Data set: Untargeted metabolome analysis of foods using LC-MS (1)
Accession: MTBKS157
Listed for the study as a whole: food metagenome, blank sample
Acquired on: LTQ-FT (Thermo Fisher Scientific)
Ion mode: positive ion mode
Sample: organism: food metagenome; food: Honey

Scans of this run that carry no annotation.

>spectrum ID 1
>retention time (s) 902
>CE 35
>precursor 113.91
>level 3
"Peak m/z","RelativeIntensity"
"95.903","10000"

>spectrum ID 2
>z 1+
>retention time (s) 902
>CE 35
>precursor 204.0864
"Peak m/z","RelativeIntensity"
"167.987","10000"
"114.013","4619"
"186.070","4373"
"125.921","2849"
"137.923","2168"
"156.039","1785"
"143.913","1484"
"95.946","1447"
"150.005","975"
"84.009","363"
"144.899","345"
"96.977","303"
"127.052","255"
"161.976","253"
"110.082","251"

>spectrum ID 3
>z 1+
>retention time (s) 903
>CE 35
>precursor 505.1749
"Peak m/z","RelativeIntensity"
"488.199","10000"
"182.040","5669"
"326.171","2305"
"470.206","1644"
"344.104","1276"
"344.732","1225"
"164.912","1183"
"487.121","1048"
"308.283","817"
"270.909","580"
"492.106","484"
"239.098","447"
"428.109","438"
"306.091","413"
"421.238","388"
"404.431","382"
"418.120","350"
"302.188","343"
"398.342","310"
"265.906","302"
"408.405","282"
"357.361","280"

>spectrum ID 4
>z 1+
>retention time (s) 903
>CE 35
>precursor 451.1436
"Peak m/z","RelativeIntensity"
"289.095","10000"
"433.247","9980"
"271.073","3767"
"241.135","3323"
"324.946","2209"
"252.970","1892"
"307.029","1842"
"212.921","1771"
"415.313","1675"
"162.947","1635"
"144.941","1320"
"396.976","1235"
"391.271","1148"
"402.971","1109"
"261.066","815"
"385.372","743"
"229.175","697"
"373.305","596"
"384.711","564"
"347.233","554"
"313.117","552"
"405.267","534"

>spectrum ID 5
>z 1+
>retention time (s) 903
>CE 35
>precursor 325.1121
"Peak m/z","RelativeIntensity"
"290.960","10000"
"309.076","3665"
"288.786","1848"
"272.906","1738"
"260.856","1627"
"271.091","750"
"255.198","718"
"253.146","592"
"231.056","591"
"162.900","590"
"164.842","497"
"182.993","418"
"242.897","418"
"283.298","346"
"249.035","315"
"307.140","301"
"146.888","299"
"299.275","286"
"167.010","274"
"281.287","246"
"259.235","243"
"228.995","234"

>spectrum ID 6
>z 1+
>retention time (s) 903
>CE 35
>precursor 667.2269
"Peak m/z","RelativeIntensity"
"325.138","10000"
"593.751","5293"
"648.685","4583"
"326.283","3760"
"649.642","3137"
"343.244","2891"
"216.248","2289"
"568.666","2255"
"278.136","2041"
"486.965","1875"
"270.905","1821"
"487.657","1753"
"247.118","1726"
"589.241","1725"
"502.322","1155"

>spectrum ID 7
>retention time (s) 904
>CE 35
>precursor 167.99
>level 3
"Peak m/z","RelativeIntensity"
"109.904","10000"
"125.985","4873"
"149.994","3931"
"137.920","1809"
"122.026","634"
"127.041","515"
"97.925","494"
"140.142","459"
"123.863","352"

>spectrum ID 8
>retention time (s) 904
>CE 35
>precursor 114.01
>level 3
"Peak m/z","RelativeIntensity"
"95.991","10000"

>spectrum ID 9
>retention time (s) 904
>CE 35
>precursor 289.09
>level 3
"Peak m/z","RelativeIntensity"
"221.102","10000"
"228.959","7539"
"284.962","6538"
"230.948","3574"
"187.207","3169"
"163.034","2380"
"213.361","2184"

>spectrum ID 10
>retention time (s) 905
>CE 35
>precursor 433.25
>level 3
"Peak m/z","RelativeIntensity"
"402.928","10000"
"415.292","3040"
"296.986","2820"
"271.028","2751"
"289.038","2656"
"405.350","1965"
"387.359","1863"
"229.054","1494"
"269.057","1479"
"373.151","1176"
"307.106","883"

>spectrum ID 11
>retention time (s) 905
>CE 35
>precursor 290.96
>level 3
"Peak m/z","RelativeIntensity"
"273.142","10000"
"261.134","8003"
"255.112","5640"
"247.159","4807"
"263.365","4312"
"205.334","4238"
"183.361","3486"
"227.317","2578"
"245.209","1949"
"231.033","1882"
"193.099","1671"
"212.847","1616"
"253.222","1461"
"226.640","1322"
"175.237","1252"
"163.202","1182"
"165.080","1061"
"248.952","834"

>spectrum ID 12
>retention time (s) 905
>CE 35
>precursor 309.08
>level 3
"Peak m/z","RelativeIntensity"
"291.198","10000"
"263.123","4282"
"249.099","3350"
"231.052","3113"
"273.195","2739"
"267.409","2003"
"164.980","1829"
"265.203","1631"
"143.022","1567"
"232.148","1194"
"253.220","1119"
"243.045","1050"
"239.182","919"
"219.248","896"
"279.373","678"
"207.066","657"
"136.005","611"
"229.277","578"
"212.790","576"
"161.239","543"
"232.946","476"
"245.325","305"

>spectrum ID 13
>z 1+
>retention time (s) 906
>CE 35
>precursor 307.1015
"Peak m/z","RelativeIntensity"
"288.984","10000"
"271.087","4600"
"145.023","1448"
"243.040","1345"
"261.083","1270"
"240.923","1168"
"279.059","1140"
"162.866","1057"
"229.012","956"
"199.073","933"
"253.138","891"
"258.951","682"
"126.928","571"
"211.017","539"
"225.149","521"
"202.993","497"
"247.196","391"
"207.140","349"
"217.161","345"
"235.049","323"
"203.968","323"
"289.728","267"

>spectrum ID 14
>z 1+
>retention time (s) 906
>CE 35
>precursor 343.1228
"Peak m/z","RelativeIntensity"
"325.172","10000"
"289.000","4316"
"326.002","3926"
"307.104","3457"
"271.059","2837"
"324.389","2666"
"198.932","1932"
"258.911","1631"
"290.053","1569"
"265.242","807"
"181.097","776"
"277.273","637"
"162.906","634"
"259.874","633"
"229.144","589"
"296.877","509"
"241.188","486"
"253.099","481"
"216.919","470"
"279.221","450"
"315.159","441"
"138.994","410"

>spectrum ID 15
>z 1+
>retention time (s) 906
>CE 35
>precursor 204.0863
"Peak m/z","RelativeIntensity"
"167.906","10000"
"186.017","5244"
"113.976","5005"
"125.930","3047"
"137.939","2788"
"156.033","2216"
"143.918","1506"
"95.904","1407"
"150.016","793"
"144.992","474"
"126.986","412"
"162.059","210"

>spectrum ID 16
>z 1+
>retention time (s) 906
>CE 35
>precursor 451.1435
"Peak m/z","RelativeIntensity"
"289.005","10000"
"433.170","5566"
"241.006","4102"
"270.954","3523"
"212.951","2313"
"432.021","2202"
"415.097","2112"
"162.902","2014"
"253.174","1809"
"144.970","1131"
"441.667","1124"
"404.383","1073"
"391.215","997"
"221.129","888"
"261.039","887"
"373.098","811"
"338.855","770"
"323.385","706"
"407.385","647"
"225.136","638"
"361.221","637"
"397.084","609"

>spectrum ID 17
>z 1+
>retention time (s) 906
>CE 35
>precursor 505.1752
"Peak m/z","RelativeIntensity"
"487.725","10000"
"488.498","3042"
"326.024","2759"
"182.109","2429"
"464.465","2395"
"344.247","890"
"390.297","848"
"274.773","696"
"450.499","632"
"325.169","580"
"382.736","540"
"326.943","464"
"424.298","346"

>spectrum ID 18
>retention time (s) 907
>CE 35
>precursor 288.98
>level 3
"Peak m/z","RelativeIntensity"
"271.165","10000"
"243.186","2317"
"240.522","1786"
"192.966","1143"
"211.270","1024"
"174.770","770"
"191.094","738"
"183.097","723"
"205.252","511"
"261.016","497"
"222.812","471"
"147.171","466"
"144.895","434"
"247.102","434"
"200.961","420"
"163.093","406"
"258.993","373"
"219.072","369"
"186.870","361"
"229.489","354"
"241.248","353"
"209.068","351"

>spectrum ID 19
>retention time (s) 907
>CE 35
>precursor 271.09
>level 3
"Peak m/z","RelativeIntensity"
"252.803","10000"
"165.032","2637"
"241.129","2517"
"207.231","2430"
"211.079","1943"
"225.120","1615"
"223.256","1569"
"243.397","1243"
"234.939","1028"
"109.015","827"
"208.885","826"
"206.518","744"
"182.950","702"
"98.737","667"
"125.073","625"
"110.746","548"

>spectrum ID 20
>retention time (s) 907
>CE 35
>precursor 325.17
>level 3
"Peak m/z","RelativeIntensity"
"296.368","10000"
"237.301","8521"
"280.904","7866"
"192.182","6904"
"307.428","5933"
"283.275","3184"
"271.286","2756"
"163.157","2551"
"251.347","1486"

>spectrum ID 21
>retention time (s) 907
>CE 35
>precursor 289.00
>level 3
"Peak m/z","RelativeIntensity"
"271.065","10000"
"210.898","2343"
"253.023","412"
"243.201","411"
"133.461","371"

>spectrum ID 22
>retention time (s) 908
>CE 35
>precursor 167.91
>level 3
"Peak m/z","RelativeIntensity"
"109.957","10000"
"125.979","5039"
"150.012","3354"
"138.052","865"
"139.986","826"
"122.115","762"
"123.936","601"
"126.976","440"
"97.994","282"
"142.777","214"

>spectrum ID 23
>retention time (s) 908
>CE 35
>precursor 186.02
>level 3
"Peak m/z","RelativeIntensity"
"168.027","10000"
"125.982","4846"
"156.074","3186"
"114.046","615"
"143.983","597"
"95.902","333"
"137.904","214"

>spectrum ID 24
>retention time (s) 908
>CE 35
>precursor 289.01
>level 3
"Peak m/z","RelativeIntensity"
"271.241","10000"
"116.622","6650"
"141.260","4460"
"260.100","4446"

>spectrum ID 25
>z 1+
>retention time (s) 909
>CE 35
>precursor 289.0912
"Peak m/z","RelativeIntensity"
"271.116","10000"
"253.005","3862"
"126.977","2878"
"144.863","1276"
"243.041","1230"
"211.005","957"
"225.045","861"
"223.023","818"
"162.924","778"
"193.027","773"
"199.035","695"
"235.006","661"
"96.892","650"
"241.009","629"
"261.186","586"
"205.075","546"
"173.128","417"
"164.959","402"
"230.877","356"
"110.869","277"
"194.982","268"
"214.888","256"

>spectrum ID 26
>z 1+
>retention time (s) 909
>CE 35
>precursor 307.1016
"Peak m/z","RelativeIntensity"
"289.038","10000"
"271.090","3818"
"144.970","1649"
"261.065","1615"
"229.088","1287"
"243.068","1246"
"279.045","1200"
"162.884","1138"
"199.025","970"
"259.077","963"
"253.117","901"
"216.872","884"
"211.016","798"
"241.077","722"
"126.885","670"
"222.794","609"
"225.105","601"
"246.813","592"
"205.135","525"
"181.055","479"
"219.148","441"
"204.038","396"

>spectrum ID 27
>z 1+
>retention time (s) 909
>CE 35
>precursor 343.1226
"Peak m/z","RelativeIntensity"
"325.025","10000"
"288.922","3826"
"325.988","3816"
"306.864","3169"
"259.080","2118"
"271.056","2050"
"289.968","1685"
"199.004","1299"
"228.940","1227"
"181.134","1051"
"252.978","704"
"307.963","669"
"272.085","579"
"277.065","500"
"157.049","434"
"295.098","423"
"162.845","419"
"301.259","407"
"233.219","404"
"241.141","383"
"299.247","345"
"227.171","337"

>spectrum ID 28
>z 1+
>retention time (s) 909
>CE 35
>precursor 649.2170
"Peak m/z","RelativeIntensity"
"325.848","10000"
"324.995","7056"
"307.189","3259"
"532.345","2078"
"271.008","1536"
"254.206","1356"
"307.989","1219"
"539.957","877"
"550.398","838"
"200.020","469"
"288.829","462"
"290.267","437"
"385.255","376"

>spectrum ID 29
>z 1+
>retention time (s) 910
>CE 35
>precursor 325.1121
"Peak m/z","RelativeIntensity"
"291.137","10000"
"309.129","8208"
"273.040","3755"
"288.835","2524"
"261.089","1650"
"284.936","1259"
"164.930","1199"
"270.928","986"
"281.099","880"
"225.022","617"
"128.993","599"
"249.015","579"
"254.896","536"
"231.118","489"
"144.843","477"
"182.973","402"
"126.931","364"
"259.086","340"
"267.156","337"
"196.991","307"
"262.943","283"
"279.261","271"

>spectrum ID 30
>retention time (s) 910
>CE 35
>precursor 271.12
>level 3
"Peak m/z","RelativeIntensity"
"253.032","10000"
"234.926","5454"
"242.956","4011"
"225.116","3723"
"127.109","3623"
"181.054","3477"
"223.019","3118"
"193.261","2512"
"143.020","1854"
"207.078","1592"
"117.081","1561"
"82.964","1392"
"189.159","1354"
"211.474","1293"
"165.017","1292"
"198.983","1244"
"96.743","1006"
"177.076","946"
"151.034","895"
"163.161","548"
"195.160","499"
"197.132","447"

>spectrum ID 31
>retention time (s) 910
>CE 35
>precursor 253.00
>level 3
"Peak m/z","RelativeIntensity"
"235.114","10000"
"127.013","2455"
"223.148","2257"
"176.976","1820"
"225.078","1735"
"193.028","1265"
"209.167","1170"
"95.048","938"
"206.927","925"
"135.057","914"
"205.140","801"
"149.029","795"
"234.343","613"
"100.956","602"
"110.975","602"
"106.827","444"
"217.130","434"
"166.069","364"
"108.904","341"
"115.141","337"
"181.071","241"

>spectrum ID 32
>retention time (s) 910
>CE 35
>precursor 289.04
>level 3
"Peak m/z","RelativeIntensity"
"271.060","10000"
"126.815","2218"
"253.105","1865"
"211.128","1864"
"223.359","1499"
"228.895","986"
"128.968","887"
"181.114","844"
"199.309","731"
"202.920","701"
"235.277","687"
"240.974","639"
"247.274","612"
"259.190","577"
"111.022","534"
"261.255","505"
"243.131","488"
"117.049","426"
"144.805","335"
"246.369","334"
"150.998","322"
"217.249","305"

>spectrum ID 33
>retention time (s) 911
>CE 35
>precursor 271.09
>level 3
"Peak m/z","RelativeIntensity"
"225.070","10000"
"253.392","7935"
"252.720","5420"
"158.928","4558"
"126.846","3958"
"194.999","3921"
"235.189","2578"
"211.262","2200"
"240.782","1920"
"111.085","1780"
"213.123","1674"
"191.065","1505"
"243.344","1196"
"197.008","1006"
"157.036","1004"
"168.736","922"
"148.893","671"

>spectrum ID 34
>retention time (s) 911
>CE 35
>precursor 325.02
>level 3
"Peak m/z","RelativeIntensity"
"297.209","10000"
"288.962","8896"
"162.919","8291"
"229.032","4626"
"283.117","4431"
"271.125","4160"
"307.103","3560"
"253.378","2957"
"279.052","2793"
"195.202","2700"
"250.993","2211"
"216.801","2192"
"233.258","2161"
"205.019","1914"
"111.039","1482"
"263.336","945"
"261.185","934"
"281.459","664"
"295.213","552"
"266.101","551"
"207.168","442"
"231.200","441"

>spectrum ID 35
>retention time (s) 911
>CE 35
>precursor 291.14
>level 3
"Peak m/z","RelativeIntensity"
"254.944","10000"
"273.111","9692"
"249.164","4299"
"253.190","3884"
"195.187","3845"
"200.896","3533"
"137.268","2188"
"210.931","1840"
"230.901","1489"
"162.909","1437"
"123.019","1053"
"261.206","1052"
"227.206","876"
"263.022","792"
"96.800","789"
"144.736","540"

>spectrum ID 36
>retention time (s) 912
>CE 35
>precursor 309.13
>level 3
"Peak m/z","RelativeIntensity"
"291.277","10000"
"245.367","5981"
"261.281","3650"
"278.131","3584"
"248.851","3379"
"242.821","2462"
"237.223","2416"
"263.147","2330"
"267.130","1996"
"199.946","1929"
"272.919","1815"
"221.249","1554"
"243.935","1552"
"200.658","1478"
"293.951","1398"
"201.465","1198"
"233.164","1146"
"229.259","823"
"281.344","802"
"160.824","618"

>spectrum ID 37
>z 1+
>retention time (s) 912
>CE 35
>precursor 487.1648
"Peak m/z","RelativeIntensity"
"325.035","10000"
"288.937","2888"
"469.023","1169"
"306.792","918"
"162.937","573"
"451.036","514"
"396.973","380"
"217.077","202"

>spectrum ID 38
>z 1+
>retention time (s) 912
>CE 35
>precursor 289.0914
"Peak m/z","RelativeIntensity"
"271.156","10000"
"253.110","2903"
"126.980","2651"
"243.037","1278"
"222.917","947"
"211.056","812"
"225.068","801"
"261.002","684"
"258.934","665"
"229.035","645"
"198.932","627"
"240.931","605"
"180.943","591"
"162.952","590"
"144.968","566"
"235.032","536"
"153.083","446"
"108.871","427"
"169.050","393"
"217.019","362"
"204.935","342"
"207.070","338"

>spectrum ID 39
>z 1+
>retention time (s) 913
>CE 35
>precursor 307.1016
"Peak m/z","RelativeIntensity"
"289.052","10000"
"271.026","3438"
"145.056","1375"
"162.871","1294"
"240.920","1132"
"261.031","1124"
"229.051","1123"
"243.026","952"
"199.014","928"
"279.031","917"
"252.984","764"
"127.015","460"
"225.015","452"
"219.003","425"
"247.089","352"
"117.075","340"
"258.971","337"
"203.051","270"
"211.052","245"
"223.008","233"
"153.099","229"
"193.068","224"

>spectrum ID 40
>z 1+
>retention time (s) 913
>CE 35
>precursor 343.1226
"Peak m/z","RelativeIntensity"
"325.070","10000"
"289.021","4893"
"326.075","4189"
"306.959","2023"
"289.826","1833"
"198.967","1829"
"253.044","1715"
"258.974","1592"
"181.033","1171"
"315.242","1154"
"217.008","1125"
"271.144","1094"
"324.381","1027"
"228.943","598"
"299.217","533"
"241.089","471"
"277.094","423"
"193.124","369"
"186.829","354"
"296.732","354"
"247.119","341"
"219.148","338"

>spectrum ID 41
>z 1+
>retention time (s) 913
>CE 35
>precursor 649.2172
"Peak m/z","RelativeIntensity"
"632.262","10000"
"486.771","2864"
"448.220","2556"
"631.572","1781"
"325.941","1449"
"596.396","1088"
"488.136","1082"
"289.304","927"
"604.479","923"
"429.251","875"
"324.817","757"
"426.398","737"
"308.013","679"
"272.165","602"
"190.831","526"

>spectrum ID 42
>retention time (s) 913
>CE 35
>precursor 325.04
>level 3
"Peak m/z","RelativeIntensity"
"288.883","10000"
"225.050","3367"
"126.930","2463"
"162.840","1198"
"258.662","1058"
"307.031","768"
"144.884","707"

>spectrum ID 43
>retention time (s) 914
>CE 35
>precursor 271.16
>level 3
"Peak m/z","RelativeIntensity"
"253.080","10000"
"225.000","2659"
"126.929","2286"
"193.087","2241"
"181.128","2155"
"243.111","1714"
"206.876","1542"
"205.253","1425"
"235.041","1251"
"108.883","1156"
"172.812","1078"
"241.122","1040"
"238.910","982"
"123.057","926"
"101.022","735"
"125.079","728"
"79.111","696"
"148.976","674"
"176.979","638"
"209.058","637"
"164.754","609"
"163.036","598"

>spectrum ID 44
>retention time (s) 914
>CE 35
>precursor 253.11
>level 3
"Peak m/z","RelativeIntensity"
"164.996","10000"
"235.240","7568"
"120.797","5825"
"207.117","5620"
"175.081","5288"
"153.229","5215"
"135.175","2358"
"222.992","2264"
"217.211","1851"
"148.835","1235"
"160.832","1143"

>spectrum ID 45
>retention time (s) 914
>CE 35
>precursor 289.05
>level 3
"Peak m/z","RelativeIntensity"
"271.199","10000"
"253.073","9453"
"260.954","9180"
"243.216","4541"
"116.956","3774"
"126.882","3577"
"210.921","3538"
"228.950","2944"
"259.266","2786"
"169.282","1915"
"226.879","1716"
"175.185","1686"
"217.136","1560"
"144.726","1475"
"194.887","1433"
"108.924","1182"
"215.011","897"
"128.962","840"
"223.174","734"
"165.117","680"
"247.094","641"
"235.255","606"

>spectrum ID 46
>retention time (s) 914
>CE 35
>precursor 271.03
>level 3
"Peak m/z","RelativeIntensity"
"252.958","10000"
"225.089","5879"
"235.217","2188"
"127.078","1177"
"169.109","1085"
"173.525","1010"
"212.955","836"
"166.884","817"
"94.788","761"
"215.212","735"
"243.088","698"
"205.065","688"
"189.043","687"
"226.869","541"
"183.009","498"
"134.948","492"
"98.984","468"
"209.088","394"
"223.014","371"
"196.948","297"
"144.602","273"
"157.187","247"

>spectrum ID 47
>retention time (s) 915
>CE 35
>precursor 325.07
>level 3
"Peak m/z","RelativeIntensity"
"270.969","10000"
"283.247","3435"
"199.012","3259"
"288.958","2932"
"253.047","2786"
"277.245","2639"
"265.137","2388"
"229.148","2125"
"137.172","2087"
"255.167","1926"
"279.208","1689"
"207.152","1395"
"257.386","1342"
"127.976","1175"
"172.896","1175"
"260.659","1030"
"222.971","1028"
"307.026","901"
"234.803","898"
"244.969","600"
"144.824","591"

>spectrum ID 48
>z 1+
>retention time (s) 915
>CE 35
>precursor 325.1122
"Peak m/z","RelativeIntensity"
"288.935","10000"
"270.966","2942"
"306.941","1707"
"258.895","1658"
"288.247","1503"
"162.822","1318"
"253.012","853"
"144.837","751"
"126.939","387"
"216.992","319"
"240.793","303"
"246.988","278"
"223.090","220"
"229.004","212"

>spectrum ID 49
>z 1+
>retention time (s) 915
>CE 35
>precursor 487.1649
"Peak m/z","RelativeIntensity"
"324.952","10000"
"288.917","1505"
"469.139","1014"
"427.426","372"
"450.971","369"
"397.208","316"
"361.446","272"
"434.104","257"
"270.921","224"
"163.055","218"

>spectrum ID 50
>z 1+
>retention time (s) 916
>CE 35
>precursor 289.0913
"Peak m/z","RelativeIntensity"
"271.103","10000"
"253.033","4683"
"126.847","4377"
"144.975","1603"
"223.064","1356"
"243.092","1065"
"229.123","969"
"162.885","906"
"224.923","818"
"210.875","810"
"261.012","791"
"234.985","754"
"180.985","722"
"259.048","626"
"206.968","621"
"241.129","617"
"199.091","561"
"193.016","555"
"203.133","481"
"169.048","419"
"195.111","406"
"152.971","355"

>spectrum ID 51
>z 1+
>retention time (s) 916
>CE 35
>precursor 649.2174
"Peak m/z","RelativeIntensity"
"289.124","10000"
"325.793","9136"
"469.067","6816"
"632.514","3108"
"606.591","3044"
"272.228","1255"
"324.934","1249"
"452.186","1248"
"252.833","1005"

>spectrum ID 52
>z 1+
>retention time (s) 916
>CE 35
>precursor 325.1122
"Peak m/z","RelativeIntensity"
"291.003","10000"
"309.120","5088"
"273.011","3003"
"288.926","1698"
"261.002","1183"
"290.074","1155"
"165.025","936"
"281.073","627"
"271.318","615"
"255.007","613"
"253.069","591"
"237.073","501"
"163.020","461"
"183.039","435"
"127.026","342"
"147.030","341"
"249.079","340"
"230.931","340"
"245.032","336"
"299.231","305"
"308.112","286"
"285.117","276"

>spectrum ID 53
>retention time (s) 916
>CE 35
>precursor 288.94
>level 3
"Peak m/z","RelativeIntensity"
"253.075","10000"
"271.137","5815"
"211.077","2710"
"127.052","2111"
"240.947","1019"
"193.078","915"
"229.146","914"
"207.096","912"
"203.124","823"
"205.072","808"
"123.034","761"
"243.337","708"
"212.992","705"
"153.026","703"
"180.829","688"
"195.055","640"
"110.926","617"
"223.178","601"
"135.151","478"
"222.371","458"
"164.970","399"
"199.116","383"

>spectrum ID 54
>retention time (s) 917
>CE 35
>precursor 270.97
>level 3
"Peak m/z","RelativeIntensity"
"252.989","10000"
"240.959","7256"
"235.165","6670"
"127.060","2045"
"217.069","1758"
"176.950","1554"
"144.936","1448"
"98.909","1403"
"193.026","1366"
"194.979","1196"
"96.841","1183"
"152.867","1138"
"222.915","1004"
"150.946","869"
"211.061","802"
"165.074","801"
"207.064","785"
"134.859","783"
"243.281","763"
"169.130","650"
"125.026","610"
"198.890","538"

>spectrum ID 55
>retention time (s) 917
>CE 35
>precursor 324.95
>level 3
"Peak m/z","RelativeIntensity"
"288.705","10000"
"252.780","2101"
"259.238","1455"
"195.096","882"
"271.201","705"
"307.176","604"
"133.013","329"
"322.751","320"
"241.150","262"
"126.834","253"
"163.018","229"

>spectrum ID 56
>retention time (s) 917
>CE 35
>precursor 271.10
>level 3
"Peak m/z","RelativeIntensity"
"253.093","10000"
"225.029","5488"
"241.268","3916"
"235.137","3447"
"205.032","2952"
"228.735","2766"
"109.005","2219"
"242.980","2026"
"96.833","1862"
"127.109","1837"
"143.139","1747"
"193.049","1444"
"223.120","898"
"197.192","812"
"152.372","720"
"211.043","625"
"157.033","598"
"200.717","540"
"159.058","532"
"169.299","531"
"198.983","439"
"173.158","388"

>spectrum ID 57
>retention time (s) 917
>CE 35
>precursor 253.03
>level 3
"Peak m/z","RelativeIntensity"
"108.952","10000"
"207.199","9600"
"224.818","8184"
"217.094","5957"
"138.906","4387"
"235.083","4116"
"189.055","3293"
"193.211","3037"
"174.115","2639"
"172.770","2172"
"126.963","1797"
"165.139","1655"
"176.885","1247"
"124.949","1097"
"184.788","782"
"223.081","706"

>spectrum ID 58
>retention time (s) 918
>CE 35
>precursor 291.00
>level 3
"Peak m/z","RelativeIntensity"
"227.004","10000"
"271.202","3857"
"255.323","3088"
"245.040","2423"
"144.904","2213"
"261.032","2104"
"235.077","1703"
"273.268","1667"
"252.993","1628"
"209.036","1002"
"194.982","892"

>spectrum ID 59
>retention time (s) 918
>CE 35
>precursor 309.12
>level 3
"Peak m/z","RelativeIntensity"
"291.013","10000"
"281.361","8906"
"255.293","6348"
"147.105","5464"
"126.764","3438"
"182.898","3311"
"232.931","3101"
"247.190","3057"
"213.272","2930"
"279.308","2686"
"245.425","2583"
"273.198","2422"
"157.071","2334"
"165.356","2296"
"227.213","1793"
"201.415","930"

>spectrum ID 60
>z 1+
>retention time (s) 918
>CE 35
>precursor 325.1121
"Peak m/z","RelativeIntensity"
"288.800","10000"
"270.978","2181"
"258.767","1528"
"306.900","1398"
"162.880","1263"
"252.973","736"
"144.869","646"
"126.922","386"
"216.939","336"
"247.048","325"

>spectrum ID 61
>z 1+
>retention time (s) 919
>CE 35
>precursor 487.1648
"Peak m/z","RelativeIntensity"
"324.874","10000"
"288.961","3123"
"270.901","778"
"450.889","706"
"307.103","522"
"468.815","462"
"253.163","441"
"478.509","392"
"258.962","359"
"181.124","331"
"229.016","240"
"349.094","221"

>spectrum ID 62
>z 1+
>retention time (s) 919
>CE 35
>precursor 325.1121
"Peak m/z","RelativeIntensity"
"290.121","10000"
"271.993","2900"
"308.215","1478"
"260.006","1302"
"162.814","1019"
"163.899","859"
"254.011","841"
"259.165","801"
"269.217","620"
"145.967","555"
"144.874","478"
"217.958","407"
"248.077","397"
"241.989","250"
"223.958","220"

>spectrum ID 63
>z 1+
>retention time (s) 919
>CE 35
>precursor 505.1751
"Peak m/z","RelativeIntensity"
"487.019","10000"
"486.203","7285"
"324.898","7017"
"342.659","2590"
"306.783","1794"
"189.177","765"
"411.286","694"
"324.024","398"
"423.118","368"
"288.902","311"
